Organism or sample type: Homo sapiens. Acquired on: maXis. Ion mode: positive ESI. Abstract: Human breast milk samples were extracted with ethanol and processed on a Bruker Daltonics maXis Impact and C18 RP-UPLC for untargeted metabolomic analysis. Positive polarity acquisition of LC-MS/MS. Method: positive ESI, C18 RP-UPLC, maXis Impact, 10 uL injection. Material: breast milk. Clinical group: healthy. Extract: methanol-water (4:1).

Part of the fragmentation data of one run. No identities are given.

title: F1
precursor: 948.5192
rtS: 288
MZ: [110.0701,157.0963,181.0986,183.1478,185.0916,211.1452,217.1327,226.1176,242.1139,245.1297,268.1294,269.1341,286.1391,326.2085,339.2024,371.2310,381.2142,382.2140,399.2255,507.2243,845.4167,948.5132]
RelativeIntensity: [14,17,12,27,25,42,20,16,12,22,100,15,72,18,16,18,45,14,50,26,13,41]

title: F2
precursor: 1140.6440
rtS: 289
MZ: [183.1497,197.1272,211.1445,226.1180,309.1532,323.1707,327.1686,354.1775,355.2328,426.2347,436.2558,440.2483,453.2467,511.2867,552.3149,572.3285,598.3013,624.3713,697.3735,862.4805,1051.5990,1052.5969]
RelativeIntensity: [36,16,30,100,18,40,27,37,24,18,35,24,27,40,17,17,17,43,25,19,48,36]

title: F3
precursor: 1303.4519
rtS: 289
MZ: [183.1484,198.1231,211.1431,226.1188,323.1705,327.1670,354.1761,355.2335,408.2577,426.2358,436.2555,440.2512,493.2743,511.2878,624.3715,625.3792,784.9413,862.4717,1051.5962,1052.5995,1143.6527,1144.6521]
RelativeIntensity: [35,23,22,100,47,36,25,33,27,21,41,27,21,65,71,28,29,27,78,37,35,27]

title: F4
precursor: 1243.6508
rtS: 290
MZ: [183.1503,211.1452,226.1183,268.1644,318.1446,340.1625,367.2366,410.2379,437.2158,453.2472,465.2089,473.2347,566.3340,578.3077,584.3114,584.8090,682.3655,776.4676,889.5474,890.5496,1167.6066,1168.6156]
RelativeIntensity: [39,50,100,61,53,54,52,71,41,56,41,47,64,40,62,44,42,51,61,39,62,40]

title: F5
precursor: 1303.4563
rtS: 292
MZ: [183.1497,198.1268,204.0865,226.1179,309.1575,323.1700,327.1646,328.1695,355.2339,436.2534,438.2357,511.2915,624.3760,625.3666,638.8484,696.4105,697.3653,862.4811,1051.6078,1052.6017,1143.6473,1144.6555]
RelativeIntensity: [54,28,20,100,48,44,50,25,27,30,46,55,72,25,19,18,19,21,46,31,33,18]

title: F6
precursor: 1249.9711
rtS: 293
MZ: [183.1461,204.0868,211.1447,226.1177,226.1569,244.1610,245.1681,324.2266,340.1588,341.1713,344.1963,367.2346,410.2419,437.2593,465.2206,473.2451,549.2908,566.3348,584.3059,584.7926,683.3701,1167.6055]
RelativeIntensity: [16,17,33,100,16,22,16,20,23,15,19,15,16,18,15,18,19,18,21,15,20,20]

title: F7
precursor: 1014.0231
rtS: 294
MZ: [115.0868,136.0758,138.0549,169.1328,183.1486,198.1266,199.1794,204.0838,211.1422,226.1185,280.1653,323.1702,324.1730,327.1698,354.1765,408.2610,436.2513,437.2519,511.2881,598.3104,624.3615,729.4094]
RelativeIntensity: [19,22,20,17,38,44,22,25,37,100,19,38,23,17,18,19,23,17,22,20,18,17]

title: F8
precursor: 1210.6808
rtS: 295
MZ: [101.0702,129.1059,136.0745,168.0684,183.1488,204.0901,211.1439,226.1189,327.1677,366.1381,367.2309,410.2387,436.2552,437.2536,440.2507,511.2836,663.4001,687.3753,687.8840,688.3879,905.4989,1060.6199]
RelativeIntensity: [35,19,15,22,41,28,38,100,24,36,25,32,25,16,18,18,16,35,53,25,19,17]

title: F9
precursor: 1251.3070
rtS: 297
MZ: [138.0550,183.1476,204.0847,211.1449,226.1183,257.1249,323.1710,324.1776,327.1659,341.1805,436.2577,438.2336,439.2369,440.2426,511.2860,598.2949,624.3693,625.3745,640.3751,946.5358,1059.6194,1060.6228]
RelativeIntensity: [6,8,6,9,52,6,25,8,9,12,20,100,27,7,12,8,11,7,6,8,16,7]

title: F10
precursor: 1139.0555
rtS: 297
MZ: [138.0550,168.0694,183.1518,186.0741,198.1241,204.0847,211.1450,226.1185,323.1706,327.1632,339.2061,341.1810,354.1730,366.1391,408.2593,436.2501,453.2455,511.2874,598.3006,624.3624,697.3703,1059.6135]
RelativeIntensity: [26,17,34,21,29,25,35,100,21,16,19,20,16,43,19,25,21,17,20,23,17,17]

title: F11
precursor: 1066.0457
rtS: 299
MZ: [183.1491,198.1246,211.1437,226.1187,226.1539,323.1716,327.1656,354.1770,436.2544,470.2408,507.2220,511.2863,533.3107,598.3038,624.3706,631.3753,640.3754,640.8821,697.3687,753.4417,1016.0724,1059.6213]
RelativeIntensity: [50,17,48,100,16,30,17,22,35,18,15,22,16,23,28,16,39,23,17,16,15,16]

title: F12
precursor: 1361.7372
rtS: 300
MZ: [183.1486,198.1264,211.1448,226.1197,227.1215,261.1223,268.1654,282.1813,323.1713,327.1683,339.2050,367.2312,410.2352,422.2433,436.2563,440.2542,453.2430,480.3231,511.2891,624.3751,1143.6356,1144.6484]
RelativeIntensity: [24,14,40,100,15,12,25,11,16,12,16,22,15,11,28,12,14,15,17,22,13,12]

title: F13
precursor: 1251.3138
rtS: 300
MZ: [110.0729,168.0680,169.0979,183.1501,198.1233,211.1424,226.1198,323.1700,339.1994,341.1814,342.1849,366.1342,436.2533,438.2353,439.2360,440.2492,452.2901,511.2917,598.3055,624.3796,947.5481,1059.6166]
RelativeIntensity: [7,8,9,24,8,13,41,21,7,8,14,9,34,100,20,8,9,11,9,16,7,14]

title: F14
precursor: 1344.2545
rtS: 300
MZ: [183.1503,198.1288,204.0847,211.1446,226.1202,268.1662,305.1602,323.1701,339.2040,340.1639,367.2295,410.2411,436.2593,440.2479,453.2484,480.3174,511.2868,578.2952,624.3719,776.4610,862.4822,1143.6263]
RelativeIntensity: [69,23,22,64,100,24,22,41,30,24,22,39,50,31,26,36,23,25,47,27,24,22]

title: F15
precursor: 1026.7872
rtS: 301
MZ: [169.1309,183.1487,197.1294,198.1243,199.1447,204.0857,211.1444,217.1338,226.1189,226.1548,227.1192,242.1507,309.1510,323.1723,327.1667,366.1417,436.2530,440.2546,453.2415,511.2964,598.2983,624.3727]
RelativeIntensity: [15,28,16,20,14,12,40,18,100,11,11,10,11,21,12,16,22,11,12,14,14,15]

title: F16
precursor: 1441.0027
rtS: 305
MZ: [86.0959,129.1038,136.0748,183.1473,211.1433,226.1178,323.1659,408.2605,436.2570,511.2845,598.3010,624.3720,1407.8768,1415.5665,1415.8501,1418.6279,1418.7302,1419.0082,1419.4171,1438.3907,1438.7788,1438.9333]
RelativeIntensity: [26,34,35,41,28,100,29,32,70,55,32,25,25,31,27,32,37,36,28,38,25,28]

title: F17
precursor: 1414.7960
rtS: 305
MZ: [110.0707,129.1023,136.0766,183.1473,198.1221,211.1460,226.1178,245.1294,323.1742,341.1805,342.1826,410.2386,436.2540,440.2435,511.2849,624.3687,887.4702,905.4833,1059.6117,1245.6598,1246.6790,1407.9877]
RelativeIntensity: [7,9,10,9,15,11,100,7,13,86,12,8,21,11,12,10,9,8,7,23,15,6]

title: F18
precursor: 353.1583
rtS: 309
MZ: [109.0996,125.9896,149.0136,181.0141,186.9854,219.1400,223.0102,241.0862,278.0584,291.9356,292.8110,349.2377,353.1567]
RelativeIntensity: [6,5,5,6,4,6,6,5,5,5,5,5,100]

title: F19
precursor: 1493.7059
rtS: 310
MZ: [183.1488,226.1186,268.1300,286.1412,309.1578,323.1716,371.2257,381.2104,399.2200,408.2630,436.2557,437.2569,507.2199,511.2858,598.3001,624.3694,625.3741,905.4766,1059.6180,1143.6515,1293.0475,1293.3755]
RelativeIntensity: [41,100,88,43,28,36,31,71,57,23,97,26,23,49,28,55,24,23,24,34,25,23]

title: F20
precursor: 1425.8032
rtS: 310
MZ: [110.0719,183.1491,198.1248,211.1442,226.1198,226.1521,227.1259,260.1106,280.1600,323.1748,436.2204,436.2558,437.2484,440.2504,470.2417,511.2821,598.2988,599.3011,624.3674,697.3868,946.5330,1417.5061]
RelativeIntensity: [13,20,21,40,75,16,19,14,14,23,13,100,12,16,14,21,22,16,16,15,15,13]

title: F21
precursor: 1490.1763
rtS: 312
MZ: [183.1486,211.1492,226.1183,227.1202,268.1320,268.1670,286.1376,323.1694,371.2300,381.2104,399.2266,408.2592,410.2375,436.2535,453.2421,507.2245,624.3724,862.4697,1059.6046,1060.6260,1167.6050,1364.7687]
RelativeIntensity: [42,24,100,22,23,20,22,21,23,27,37,28,33,68,18,21,37,19,28,18,17,17]

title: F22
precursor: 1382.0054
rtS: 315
MZ: [211.1431,226.1189,244.1672,268.1643,367.2355,410.2377,453.2437,473.2350,480.3134,566.3281,578.2923,584.3029,682.3651,736.3615,961.4819,975.5516,1167.6125,1284.6935,1285.6899,1363.7334,1364.7233,1366.7214]
RelativeIntensity: [29,63,38,35,50,61,48,45,30,58,52,34,30,40,31,35,44,30,33,100,73,35]

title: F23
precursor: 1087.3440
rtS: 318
MZ: [115.0859,120.0826,183.1490,197.1303,198.1232,211.1442,226.1175,233.1306,282.1824,286.1438,309.1551,323.1708,325.1839,327.1612,340.1912,399.2240,426.2384,436.2547,437.2588,453.2462,511.2885,624.3661]
RelativeIntensity: [17,16,60,19,19,53,100,25,20,19,17,20,20,25,18,19,21,30,25,20,21,21]

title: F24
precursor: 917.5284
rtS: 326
MZ: [101.0704,110.0743,156.1247,169.1029,169.1312,183.1482,198.1241,211.1408,226.1183,252.1087,305.1593,318.1537,323.1697,327.1700,354.1757,448.2365,466.2428,511.2857,550.3299,567.3274,624.3719,663.4252]
RelativeIntensity: [20,14,14,14,17,38,24,43,100,19,17,17,22,16,19,14,19,29,15,15,18,19]

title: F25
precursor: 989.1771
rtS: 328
MZ: [169.1326,183.1493,198.1231,211.1431,226.1181,226.1578,227.1169,245.1287,323.1719,327.1709,339.2115,354.1744,436.2601,453.2503,454.2460,624.3632,640.3843,640.8839,697.3669,754.4335,862.4943,947.5333]
RelativeIntensity: [20,71,30,61,100,20,18,23,24,32,17,25,19,18,18,23,21,28,21,20,21,19]

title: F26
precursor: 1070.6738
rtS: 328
MZ: [136.0755,159.0932,183.1492,197.1276,211.1458,226.1209,245.1294,310.2080,323.1744,327.1695,354.1742,396.2216,422.2345,436.2515,440.2484,453.2371,572.3303,598.3019,624.3708,640.3690,640.8847,873.5488]
RelativeIntensity: [23,17,45,17,42,100,16,16,37,20,23,22,19,40,17,19,16,30,21,19,18,16]

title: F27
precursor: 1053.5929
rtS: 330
MZ: [110.0753,169.1316,181.0988,183.1489,184.1575,212.1464,226.1187,309.1523,323.1721,327.1951,339.1967,354.1759,367.2317,388.1681,396.2181,436.2537,578.2848,598.2951,697.3709,712.4003,790.3854,954.5508]
RelativeIntensity: [17,16,12,36,15,13,100,14,14,12,12,14,14,16,15,34,13,15,21,12,12,13]

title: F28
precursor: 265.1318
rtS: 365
MZ: [146.9956,211.0994,229.1092,230.1173,247.1201,247.1614,248.1227,265.1315]
RelativeIntensity: [2,17,23,4,50,3,4,100]

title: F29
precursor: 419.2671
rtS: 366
MZ: [211.1006,229.1114,247.1212,248.1249,265.1317,266.1368,283.1417,419.2692]
RelativeIntensity: [12,20,57,6,100,13,11,4]

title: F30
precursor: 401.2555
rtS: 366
MZ: [211.1017,229.1098,247.1213,248.1227,249.1558,265.1316,266.1342,283.1434]
RelativeIntensity: [11,25,64,6,6,100,9,13]

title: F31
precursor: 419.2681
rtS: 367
MZ: [211.1003,229.1104,247.1219,248.1245,265.1320,266.1338,283.1432]
RelativeIntensity: [7,19,47,4,100,8,12]

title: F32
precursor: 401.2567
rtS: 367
MZ: [211.1053,229.1115,247.1215,265.1319,266.1373,283.1446,309.1707]
RelativeIntensity: [7,15,72,100,9,13,4]

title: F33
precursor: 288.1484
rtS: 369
MZ: [112.9985,121.0113,143.9721,147.0375,153.0170,161.0148,173.1183,195.1219,198.9599,201.1533,211.1068,229.1081,233.0681,241.0477,247.1198,248.1282,249.1505,250.1316,265.1306,266.1317,271.1465,283.1373]
RelativeIntensity: [8,5,4,5,6,6,6,5,5,5,23,18,5,5,64,6,10,6,100,18,5,5]

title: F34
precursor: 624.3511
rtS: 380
MZ: [477.9880,540.0057,558.0170,622.0281]
RelativeIntensity: [6,12,4,100]

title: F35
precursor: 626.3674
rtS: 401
MZ: [136.1269,154.0870,155.0942,167.0107,190.1119,234.0549,273.0383,288.9213,338.1035,339.2893,340.2981,353.1915,394.9619,415.9555,427.2159,443.0171,541.0021,554.3158,572.3327,573.3440,623.0327,624.0366]
RelativeIntensity: [6,6,6,5,9,14,7,8,5,42,11,5,6,6,6,6,8,13,13,8,100,26]

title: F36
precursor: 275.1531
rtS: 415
MZ: [108.9978,119.0871,127.0038,146.9972,155.0389,187.0255,191.0216,193.9267,213.1157,217.0795,219.1753,223.1582,226.1531,235.1722,239.1321,239.1727,240.1363,257.0863,257.1414,258.1456,259.1462,275.1527]
RelativeIntensity: [1,1,1,2,1,2,2,1,1,1,2,2,2,1,22,2,3,1,28,4,2,100]

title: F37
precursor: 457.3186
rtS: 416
MZ: [239.1328,257.1429,275.1530,276.1571,277.1850,293.1626,294.1657,311.1718]
RelativeIntensity: [12,21,100,12,6,42,5,8]

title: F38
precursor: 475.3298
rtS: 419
MZ: [239.1325,257.1416,275.1530,276.1523,293.1638,311.1734,457.3161]
RelativeIntensity: [9,17,100,8,39,7,5]

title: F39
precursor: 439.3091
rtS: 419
MZ: [239.1313,257.1443,275.1525,276.1588,293.1621,311.1776]
RelativeIntensity: [21,22,100,19,31,12]

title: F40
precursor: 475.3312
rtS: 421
MZ: [239.1281,257.1409,275.1534,276.1582,293.1631]
RelativeIntensity: [13,17,100,14,49]

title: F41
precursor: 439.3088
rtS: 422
MZ: [239.1343,257.1410,275.1548,276.1583,277.1655,293.1614,311.1716]
RelativeIntensity: [11,20,100,10,5,59,9]

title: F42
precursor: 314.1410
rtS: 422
MZ: [105.0636,107.0884,146.9935,149.0607,160.9552,179.0519,205.0677,239.1326,249.0651,251.0777,257.1443,258.1472,269.0953,271.1046,275.1526,276.1520,291.1230,293.1625,294.1691,308.1418,309.1360,311.1838]
RelativeIntensity: [5,6,5,9,5,5,5,22,5,7,22,6,5,7,100,10,9,36,5,8,7,9]

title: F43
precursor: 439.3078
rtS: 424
MZ: [111.0364,154.9447,183.1713,186.9269,216.0586,223.0110,236.9918,239.1308,257.1446,258.1418,275.1508,275.1888,293.1628,294.1640,307.1575,311.1714,319.1870,323.2205,333.2442,351.1182,395.0807,413.2520]
RelativeIntensity: [7,7,6,8,7,6,6,31,21,6,100,7,55,6,10,11,6,6,7,7,7,6]

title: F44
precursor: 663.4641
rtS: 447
MZ: [184.1365,262.0803,288.9787,297.0483,331.2147,337.1032,351.2462,353.1985,365.1091,397.1927,402.8893,450.9257,468.1210,483.7124,506.3375,521.3945,618.0093,622.0327,625.6522,663.4664]
RelativeIntensity: [5,4,5,5,4,9,4,4,8,5,4,5,6,5,5,6,6,9,4,100]

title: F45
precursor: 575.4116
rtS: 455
MZ: [152.9401,167.0248,184.0771,192.8865,234.9801,265.1293,289.1082,330.8961,337.2045,343.1907,381.0183,434.1016,447.1452,473.0097,491.0753,506.3653,573.3554,575.4121]
RelativeIntensity: [3,3,3,3,3,3,3,3,2,3,2,3,3,3,3,3,3,100]

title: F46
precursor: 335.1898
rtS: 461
MZ: [140.9844,143.0007,144.9954,152.9847,153.9922,155.0018,155.9853,157.0142,165.0075,167.0138,170.9943,174.9925,185.0118,189.0064,191.0034,203.0328,283.1085,317.1812,318.1810,329.1204,333.1493,335.1890]
RelativeIntensity: [19,9,8,7,10,10,9,10,8,8,8,7,14,18,13,7,8,65,12,7,10,100]

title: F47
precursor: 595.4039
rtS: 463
MZ: [317.1788,318.1801,319.1862,335.1891,336.1915,337.1970,353.2033]
RelativeIntensity: [76,7,5,100,19,5,4]

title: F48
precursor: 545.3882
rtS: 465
MZ: [184.0938,301.2003,317.1787,317.3449,318.1802,335.1902,336.1970,337.1994,353.1956]
RelativeIntensity: [4,5,83,5,14,100,15,7,4]

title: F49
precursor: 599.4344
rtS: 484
MZ: [319.1954,320.1973,337.2056,338.2093,355.2153,356.2169]
RelativeIntensity: [23,5,100,20,18,5]

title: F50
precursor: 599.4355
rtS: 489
MZ: [319.1929,320.1967,337.2054,338.2076,355.2142,356.2186]
RelativeIntensity: [24,5,100,16,20,7]

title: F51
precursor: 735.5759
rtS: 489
MZ: [184.0731,185.0744,379.2832,380.2853]
RelativeIntensity: [46,4,100,21]

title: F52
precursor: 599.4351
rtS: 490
MZ: [319.1947,337.2055,338.2078,355.2176,356.2184]
RelativeIntensity: [30,100,15,22,5]

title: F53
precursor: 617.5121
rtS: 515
MZ: [97.0297,109.0999,123.9443,184.0749,264.2741,285.0830,292.1252,311.9485,313.2688,314.2807,334.1781,335.2557,354.2081,355.1965,365.1027,366.1129,393.9735,415.9742,478.0164,539.9991,558.0240,617.5106]
RelativeIntensity: [11,10,9,13,13,14,9,9,9,10,9,10,18,20,14,11,11,13,10,22,11,100]

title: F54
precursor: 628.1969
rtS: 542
MZ: [167.0541,223.0638,224.0651,225.0443,268.9858,281.0514,282.0544,285.0138,286.0135,287.0075,299.0615,300.0614,301.0598,355.0690,356.0726,357.0653,359.0287,360.0262,371.1050,372.0952,373.0799,429.0993]
RelativeIntensity: [13,47,17,31,10,21,13,34,15,12,35,14,13,100,40,20,26,10,16,8,12,8]

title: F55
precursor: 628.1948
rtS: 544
MZ: [167.0568,223.0632,224.0662,225.0440,225.2584,227.0255,267.0019,281.0502,285.0108,286.0117,287.0107,299.0655,300.0697,301.0591,303.0265,355.0706,356.0747,357.0716,358.0705,359.0287,371.0986,373.0854]
RelativeIntensity: [28,40,12,28,9,10,13,18,35,11,10,48,10,11,24,100,29,15,9,26,13,10]

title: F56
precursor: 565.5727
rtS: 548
MZ: [109.1053,185.1309,257.9713,281.0009,281.2965,282.2787,283.2853,284.2972,299.3038,300.3109,309.3290,310.3122,311.3122,327.3396,328.3513,365.1037]
RelativeIntensity: [5,6,5,4,19,78,17,7,18,6,26,100,21,20,5,4]

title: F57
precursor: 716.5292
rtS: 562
MZ: [107.0845,127.1142,152.1138,155.0170,184.0776,185.0798,193.1557,195.1131,245.2282,258.0056,265.2523,282.2740,313.3089,337.2767,375.2028,393.2390,495.4457,516.4739,575.5001,576.5077,577.5170,578.5298]
RelativeIntensity: [7,6,6,8,16,6,6,8,10,6,10,7,6,16,7,8,6,8,89,21,100,18]

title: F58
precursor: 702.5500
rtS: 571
MZ: [167.0534,184.0738,223.0628,224.0694,225.0433,281.0514,285.0118,297.0872,299.0640,300.0618,301.0535,339.2951,341.0196,355.0698,356.0691,357.0689,359.0294,360.0287,361.0309,371.1027,373.0880,429.0942]
RelativeIntensity: [13,100,71,10,22,13,37,12,62,18,10,17,12,95,39,26,62,15,14,37,13,33]

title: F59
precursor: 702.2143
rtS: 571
MZ: [167.0579,184.0741,223.0654,225.0434,266.9988,281.0515,285.0096,286.0100,297.0854,299.0627,300.0610,301.0626,303.0250,341.0174,355.0709,356.0692,357.0708,359.0276,360.0329,371.1064,373.0861,429.0901]
RelativeIntensity: [20,58,62,26,10,16,26,17,16,69,14,15,17,17,100,31,20,54,11,20,11,26]

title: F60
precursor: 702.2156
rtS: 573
MZ: [167.0564,184.0749,223.0643,225.0432,281.0544,285.0130,286.0152,299.0655,300.0621,339.2905,355.0700,356.0691,357.0703,359.0302,360.0305,364.2614,371.1022,372.1103,373.0866,429.0884,430.0893,431.0878]
RelativeIntensity: [11,87,45,29,14,38,19,35,12,25,100,60,24,72,13,15,18,10,14,23,16,10]

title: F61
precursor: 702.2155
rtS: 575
MZ: [184.0737,223.0643,225.0429,267.0006,281.0526,285.0118,286.0179,299.0636,300.0644,303.0199,313.2724,339.2913,341.0173,355.0711,356.0760,359.0269,360.0355,361.0303,371.1005,373.0826,429.0900,699.9693]
RelativeIntensity: [90,40,25,14,20,44,12,54,20,15,15,33,12,100,26,61,16,14,28,16,25,12]

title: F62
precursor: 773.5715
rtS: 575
MZ: [97.1049,108.0888,115.0731,119.0924,175.1316,184.0748,197.1138,233.1787,291.2145,366.3110,389.2462,505.3365,561.3447,563.3797,564.3776,621.3959,629.5523,630.5585,631.5662,632.5662,633.5818,679.4611]
RelativeIntensity: [11,8,7,7,13,100,7,10,9,10,15,10,9,16,11,8,59,54,59,21,17,10]

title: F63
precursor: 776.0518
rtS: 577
MZ: [99.0808,131.0691,175.1324,184.0744,233.1779,255.1561,301.1592,359.0311,371.1106,387.2883,389.2482,389.3072,445.2760,447.2959,505.3420,563.3807,619.4016,631.5601,632.5676,679.4523,737.5006,773.0245]
RelativeIntensity: [14,10,11,100,11,14,9,9,11,18,24,9,12,25,10,24,9,16,12,12,15,9]
